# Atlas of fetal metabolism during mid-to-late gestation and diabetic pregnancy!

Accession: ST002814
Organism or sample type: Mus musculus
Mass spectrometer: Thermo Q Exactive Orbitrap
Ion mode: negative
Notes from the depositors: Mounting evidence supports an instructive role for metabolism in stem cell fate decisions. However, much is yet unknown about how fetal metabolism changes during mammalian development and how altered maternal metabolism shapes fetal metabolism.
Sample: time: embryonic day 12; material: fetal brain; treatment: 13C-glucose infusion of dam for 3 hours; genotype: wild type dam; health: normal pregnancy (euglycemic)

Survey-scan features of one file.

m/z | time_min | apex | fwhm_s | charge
320.1597 | 5.04 | 1.7e5 | 19 | 1
225.0629 | 5.04 | 1.5e5 | 25 | 1
337.0425 | 5.04 | 1.5e5 | 28 | 1
414.1682 | 5.04 | 9.3e4 | 28 | 1
182.9542 | 5.04 | 6.9e4 | 90 | -
182.0553 | 5.04 | 5.3e4 | 19 | -
320.0605 | 5.04 | 2.9e4 | 22 | -
230.1018 | 5.04 | 1.9e4 | 19 | -
116.0488 | 5.04 | 1.8e4 | 22 | -
206.0758 | 5.04 | 1.7e4 | 19 | -
126.0543 | 5.04 | 1.6e4 | 54 | -
318.0450 | 5.04 | 1.3e4 | 19 | -
155.0444 | 5.09 | 1.9e5 | 19 | -
102.0179 | 5.09 | 9.1e4 | 41 | -
140.9845 | 5.09 | 5.4e4 | 79 | -
180.0319 | 5.09 | 4.7e4 | 22 | -
171.0395 | 5.09 | 3.1e4 | 47 | -
265.0558 | 5.09 | 2.4e4 | 25 | -
141.0652 | 5.09 | 2.2e4 | 19 | -
241.0370 | 5.09 | 2.0e4 | 16 | -
154.0240 | 5.09 | 1.4e4 | 15 | -
429.1516 | 5.09 | 1.4e4 | 16 | -
72.0075 | 5.09 | 1.0e4 | 37 | -
259.1286 | 5.14 | 1.8e5 | 28 | 1
344.0733 | 5.14 | 1.2e5 | 16 | -
199.0665 | 5.14 | 8.2e4 | 13 | -
346.0887 | 5.14 | 5.6e4 | 13 | -
137.0338 | 5.14 | 5.4e4 | 28 | -
316.1149 | 5.14 | 5.1e4 | 19 | -
338.0712 | 5.14 | 4.6e4 | 16 | -
404.1657 | 5.14 | 3.7e4 | 47 | -
336.0558 | 5.14 | 3.2e4 | 16 | -
373.0520 | 5.14 | 3.2e4 | 16 | -
368.0708 | 5.14 | 2.6e4 | 13 | -
199.0737 | 5.14 | 2.2e4 | 22 | -
94.9906 | 5.14 | 2.0e4 | 28 | -
184.9529 | 5.14 | 1.6e4 | 19 | -
392.1247 | 5.14 | 1.4e4 | 22 | -
436.1500 | 5.14 | 1.1e4 | 13 | -
136.0386 | 5.20 | 1.3e5 | 28 | -
293.1129 | 5.20 | 8.3e4 | 31 | 1
161.0073 | 5.20 | 5.6e4 | 31 | -
225.0324 | 5.20 | 4.8e4 | 25 | -
80.9726 | 5.20 | 4.2e4 | 25 | -
420.1255 | 5.20 | 4.0e4 | 28 | -
154.0491 | 5.20 | 3.6e4 | 31 | -
242.0419 | 5.20 | 3.0e4 | 28 | -
389.0833 | 5.20 | 2.7e4 | 13 | -
403.1095 | 5.20 | 2.6e4 | 22 | -
434.1576 | 5.20 | 2.4e4 | 31 | -
158.0442 | 5.20 | 1.9e4 | 34 | -
359.0749 | 5.20 | 1.6e4 | 13 | -
167.0333 | 5.20 | 1.5e4 | 19 | -
229.0700 | 5.20 | 1.1e4 | 19 | -
158.0270 | 5.25 | 2.0e5 | 28 | -
113.0339 | 5.25 | 1.4e5 | 28 | -
421.0624 | 5.25 | 1.4e5 | 22 | 1
389.0470 | 5.25 | 1.3e5 | 22 | 1
159.0305 | 5.25 | 1.1e5 | 28 | -
373.0008 | 5.25 | 7.4e4 | 32 | -
199.0043 | 5.25 | 6.8e4 | 28 | -
357.0685 | 5.25 | 6.5e4 | 16 | -
265.0082 | 5.25 | 5.9e4 | 31 | -
303.0098 | 5.25 | 5.5e4 | 28 | -
199.0438 | 5.25 | 5.3e4 | 31 | -
298.9614 | 5.25 | 4.9e4 | 22 | -
390.0786 | 5.25 | 3.9e4 | 25 | -
160.0338 | 5.25 | 3.9e4 | 28 | -
236.9920 | 5.25 | 2.8e4 | 25 | -
121.0489 | 5.25 | 2.3e4 | 25 | -
610.1666 | 5.25 | 2.2e4 | 13 | -
224.0813 | 5.25 | 1.9e4 | 252 | -
407.0664 | 5.25 | 1.7e4 | 16 | -
78.9570 | 5.25 | 1.7e4 | 38 | -
302.0137 | 5.25 | 1.7e4 | 22 | -
297.0130 | 5.25 | 1.7e4 | 16 | -
380.9868 | 5.25 | 1.6e4 | 22 | -
199.1321 | 5.25 | 1.3e4 | 57 | -
141.0539 | 5.25 | 1.3e4 | 38 | -
199.0066 | 5.30 | 6.9e4 | 16 | -
199.0689 | 5.30 | 5.7e4 | 22 | -
349.0500 | 5.30 | 5.7e4 | 29 | 1
261.0108 | 5.30 | 3.8e4 | 32 | -
114.0372 | 5.30 | 2.7e4 | 28 | -
363.1042 | 5.30 | 2.3e4 | 25 | -
317.0163 | 5.30 | 2.2e4 | 19 | -
632.1479 | 5.30 | 2.0e4 | 13 | -
326.9820 | 5.30 | 1.9e4 | 19 | -
621.1059 | 5.30 | 1.6e4 | 13 | -
100.0208 | 5.30 | 1.6e4 | 82 | -
373.0998 | 5.30 | 1.2e4 | 16 | -
391.0305 | 5.35 | 1.4e5 | 15 | 1
191.0487 | 5.35 | 1.1e5 | 25 | -
191.0252 | 5.35 | 8.1e4 | 35 | -
413.0445 | 5.35 | 7.9e4 | 19 | -
402.1053 | 5.35 | 7.1e4 | 32 | -
143.9139 | 5.35 | 5.2e4 | 12 | -
129.0223 | 5.35 | 5.1e4 | 35 | -
405.0263 | 5.35 | 5.0e4 | 22 | -
388.0791 | 5.35 | 4.5e4 | 32 | -
